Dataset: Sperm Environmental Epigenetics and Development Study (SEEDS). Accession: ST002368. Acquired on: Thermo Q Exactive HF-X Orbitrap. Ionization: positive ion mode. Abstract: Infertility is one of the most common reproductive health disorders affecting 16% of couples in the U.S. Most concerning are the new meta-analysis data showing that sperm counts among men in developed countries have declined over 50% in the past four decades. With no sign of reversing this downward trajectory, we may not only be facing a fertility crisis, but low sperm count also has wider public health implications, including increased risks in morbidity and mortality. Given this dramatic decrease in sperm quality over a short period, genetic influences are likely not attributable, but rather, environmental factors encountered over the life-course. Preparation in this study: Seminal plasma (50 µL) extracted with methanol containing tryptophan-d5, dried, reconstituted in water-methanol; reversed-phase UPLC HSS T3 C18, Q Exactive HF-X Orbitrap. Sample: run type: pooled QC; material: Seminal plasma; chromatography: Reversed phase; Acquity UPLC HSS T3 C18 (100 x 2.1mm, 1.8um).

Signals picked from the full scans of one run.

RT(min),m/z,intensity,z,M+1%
5.01,829.002,3.8e6,-,-
5.01,690.334,3.8e6,1,26
5.01,592.145,3.4e6,-,-
5.01,828.200,3.1e6,-,-
5.01,351.144,2.9e6,-,-
5.01,120.981,2.1e6,-,-
5.01,517.000,2.0e6,-,-
5.01,592.432,1.8e6,-,-
5.01,555.030,1.4e6,-,-
5.01,554.780,1.3e6,-,-
5.01,135.102,1.3e6,-,-
5.04,149.012,2.8e7,-,-
5.04,523.250,7.1e6,3,71
5.06,364.688,2.7e7,-,-
5.06,472.000,1.9e7,-,-
5.06,471.749,1.8e7,2,52
5.06,396.197,1.4e7,-,-
5.06,584.504,7.0e6,-,-
5.06,584.304,3.3e6,-,-
5.06,487.255,3.1e6,3,51
5.06,584.906,2.5e6,-,-
5.06,487.422,2.4e6,-,-
5.06,730.379,2.0e6,-,-
5.06,730.630,1.1e6,-,-
5.06,765.577,1.1e6,-,-
5.06,765.377,1.0e6,-,-
5.08,181.072,2.7e7,-,-
5.08,584.705,4.9e6,-,-
5.08,628.522,1.4e6,-,-
5.11,134.997,1.3e7,-,-
5.13,149.012,2.9e7,-,-
5.13,114.091,4.9e6,-,-
5.13,140.068,3.9e6,-,-
5.13,136.073,2.2e6,-,-
5.16,803.160,2.3e7,2,56
5.16,803.410,2.3e7,-,-
5.16,643.330,2.3e7,-,-
5.16,536.276,1.5e7,-,-
5.16,802.909,1.4e7,1,48
5.16,459.380,7.0e6,-,-
5.16,459.523,6.8e6,-,-
5.16,459.666,4.1e6,-,-
5.16,459.236,3.9e6,-,-
5.16,808.655,2.2e6,2,58
5.16,459.809,2.0e6,-,-
5.16,653.312,1.6e6,-,-
5.16,650.318,1.6e6,-,-
5.16,808.405,1.5e6,-,-
5.16,459.951,9.3e5,-,-
5.18,491.770,2.0e7,2,49
5.18,261.131,1.4e7,-,-
5.18,247.173,4.3e6,-,-
5.18,502.761,9.4e5,-,-
5.18,510.743,9.3e5,2,40
5.21,302.196,1.0e7,-,-
5.21,718.683,4.6e6,-,-
5.21,718.516,3.1e6,3,115
5.21,862.018,2.4e6,-,-
5.21,616.158,2.2e6,-,-
5.21,862.219,2.1e6,-,-
5.21,719.017,2.0e6,-,-
5.21,862.419,1.7e6,-,-
5.21,718.349,1.5e6,-,-
5.21,130.159,1.5e6,-,-
5.21,555.276,9.6e5,-,-
5.23,828.797,3.2e6,-,-
5.23,690.832,2.9e6,-,-
5.23,828.597,2.7e6,-,-
5.23,540.283,2.7e6,-,-
5.23,828.997,2.6e6,-,-
5.23,690.665,2.1e6,3,120
5.23,828.397,1.6e6,-,-
5.23,380.544,1.1e6,-,-
5.26,73.065,7.2e6,-,-
5.26,443.137,2.7e6,-,-
5.31,643.126,2.5e7,-,-
5.31,536.273,8.3e6,-,-
5.31,643.527,7.2e6,-,-
5.31,643.728,3.5e6,-,-
5.31,136.075,3.5e6,-,-
5.31,182.081,2.8e6,-,-
5.31,804.157,2.5e6,-,-
5.31,536.606,1.5e6,-,-
5.33,643.929,1.0e6,-,-
5.36,149.012,2.8e7,-,-
5.36,139.073,1.2e7,-,-
5.36,132.958,1.2e7,-,-
5.36,104.107,1.2e7,-,-
5.36,603.068,1.1e7,-,-
5.36,482.857,6.1e6,-,-
5.36,482.656,5.5e6,-,-
5.36,483.057,4.2e6,-,-
5.36,140.068,4.0e6,-,-
5.36,483.257,1.9e6,-,-
5.38,302.196,1.6e7,-,-
5.38,649.589,5.9e6,-,-
5.38,649.338,5.1e6,-,-
5.38,520.073,3.8e6,-,-
5.41,610.297,6.4e6,-,-
5.43,463.527,1.7e6,-,-
5.43,875.921,1.1e6,-,-
5.46,648.535,2.9e7,-,-
5.46,648.134,1.9e7,1,22
5.46,648.736,1.9e7,-,-
5.46,540.447,1.7e7,3,55
5.46,590.277,1.5e7,-,-
5.46,590.026,1.1e7,-,-
5.46,540.280,1.0e7,3,148
5.46,648.936,9.0e6,-,-
5.46,810.418,7.4e6,-,-
5.46,810.668,5.0e6,-,-
5.46,809.917,4.2e6,1,55
5.46,463.384,1.7e6,-,-
5.46,463.241,1.6e6,-,-
5.49,642.921,5.1e6,-,-
5.51,482.504,1.1e6,-,-
5.51,482.256,9.6e5,-,-
5.53,649.835,3.6e6,-,-
5.56,522.029,2.8e7,-,-
5.56,337.819,2.6e7,-,-
5.56,521.778,2.4e7,-,-
5.56,190.050,1.0e7,-,-
5.56,406.219,6.4e6,-,-
5.58,748.126,2.6e7,-,-
5.58,748.376,2.2e7,-,-
5.58,120.081,1.7e7,-,-
5.58,598.702,1.6e7,-,-
5.58,598.903,1.3e7,-,-
5.58,258.170,1.1e7,-,-
5.58,598.501,1.1e7,-,-
5.58,748.627,1.0e7,-,-
5.58,166.086,6.7e6,-,-
5.58,650.085,1.9e6,-,-
5.58,520.270,1.5e6,-,-
5.58,650.334,1.4e6,-,-
5.60,302.196,2.0e6,-,-
5.60,175.034,1.1e6,-,-
5.63,621.324,2.6e7,-,-
5.63,621.073,2.0e7,2,90
5.63,497.260,1.5e7,-,-
5.63,497.060,1.2e7,-,-
5.63,497.461,1.1e7,-,-
5.63,621.825,9.4e6,-,-
5.63,648.732,7.7e6,-,-
5.63,648.933,5.1e6,-,-
5.63,497.661,5.1e6,-,-
5.63,540.611,3.6e6,-,-
5.63,827.762,3.2e6,1,35
5.63,649.133,3.1e6,-,-
5.63,828.431,2.8e6,-,-
5.63,540.444,2.8e6,-,-
5.63,532.273,2.7e6,-,-
5.63,259.209,1.8e6,-,-
5.65,140.068,3.7e6,-,-
5.68,130.050,6.3e6,-,-
5.68,197.079,1.1e6,-,-
5.71,482.249,5.4e6,-,-
5.71,522.525,4.7e6,-,-
5.71,430.566,4.4e6,3,59
5.71,214.119,1.8e6,-,-
5.71,423.222,1.5e6,-,-
5.71,346.222,1.2e6,-,-
5.73,511.272,2.0e7,-,-
5.73,659.576,1.1e7,-,-
5.73,659.826,1.0e7,-,-
5.73,522.274,5.7e6,-,-
5.73,650.081,1.6e6,-,-
5.75,517.284,8.7e6,-,-
5.75,584.064,5.9e6,-,-
5.75,646.353,5.7e6,-,-
5.75,157.018,2.7e6,-,-
5.75,518.087,1.3e6,-,-
5.80,542.276,6.4e6,-,-
5.80,862.862,3.1e6,-,-
5.83,120.081,1.3e7,-,-
5.83,648.730,6.8e6,-,-
5.83,648.930,5.5e6,-,-
5.83,623.302,4.0e6,-,-
5.83,649.131,3.4e6,-,-
5.83,810.661,2.7e6,2,58
5.83,649.331,2.2e6,-,-
5.83,819.346,1.4e6,2,83
5.86,304.212,2.3e7,-,-
5.86,616.083,1.6e7,-,-
5.86,512.912,1.2e7,3,76
5.86,384.935,1.0e7,-,-
5.86,385.186,7.3e6,-,-
5.86,197.129,5.7e6,-,-
5.86,616.585,5.3e6,-,-
5.86,601.293,2.0e6,-,-
5.86,752.042,1.1e6,-,-
5.86,751.874,9.4e5,3,92
5.88,536.467,2.8e7,-,-
5.88,537.068,1.7e7,-,-
5.88,893.441,8.2e6,3,134
5.88,305.157,8.1e6,-,-
5.88,537.268,7.8e6,-,-
5.88,443.882,2.9e6,-,-
5.91,286.176,2.5e6,-,-
5.91,535.602,1.5e6,-,-
